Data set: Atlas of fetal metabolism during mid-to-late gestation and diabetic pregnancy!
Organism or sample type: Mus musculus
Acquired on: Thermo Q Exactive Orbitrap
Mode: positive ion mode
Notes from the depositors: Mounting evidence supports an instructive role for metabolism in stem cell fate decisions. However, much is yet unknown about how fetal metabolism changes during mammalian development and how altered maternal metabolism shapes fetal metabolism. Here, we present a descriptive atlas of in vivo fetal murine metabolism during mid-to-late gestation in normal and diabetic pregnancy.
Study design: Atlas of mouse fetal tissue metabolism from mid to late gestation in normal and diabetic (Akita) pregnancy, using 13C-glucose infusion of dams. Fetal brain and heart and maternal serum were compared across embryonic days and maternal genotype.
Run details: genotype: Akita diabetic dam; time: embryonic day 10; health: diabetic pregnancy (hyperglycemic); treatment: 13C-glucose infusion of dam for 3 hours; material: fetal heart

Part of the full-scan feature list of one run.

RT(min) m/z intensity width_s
25.30 171.089 8.4e3 54
25.30 245.211 4.5e3 47
25.36 409.245 7.3e3 217
25.36 239.237 4.4e3 101
25.42 135.117 5.8e3 220
25.48 231.159 4.2e3 32
25.54 212.058 1.2e4 22
25.54 228.269 9.2e3 58
25.54 171.121 7.0e3 174
25.60 202.217 3.3e4 36
25.60 171.138 1.9e4 54
25.60 212.135 9.4e3 75
25.60 79.030 5.0e3 51
25.60 79.041 4.8e3 173
25.66 212.054 1.3e4 94
25.66 380.337 4.4e3 131
25.79 171.089 1.2e4 32
25.79 171.107 6.2e3 178
25.79 468.390 4.9e3 216
25.84 212.091 5.8e4 18
25.84 212.062 3.0e4 32
25.84 251.128 4.4e3 140
25.84 122.097 4.0e3 36
25.90 331.187 4.0e3 58
25.96 408.369 4.5e3 242
26.02 212.059 2.4e4 21
26.02 200.238 7.6e3 90
26.08 181.123 5.0e3 260
26.14 212.130 3.2e4 68
26.14 214.217 1.1e4 43
26.14 174.186 7.9e3 50
26.14 212.050 7.5e3 28
26.20 158.191 2.4e4 72
26.20 171.174 1.0e4 36
26.20 212.109 9.0e3 112
26.20 187.225 5.7e3 90
26.20 538.014 4.6e3 256
26.26 212.179 3.3e4 32
26.26 213.196 6.5e3 86
26.26 266.915 4.3e3 36
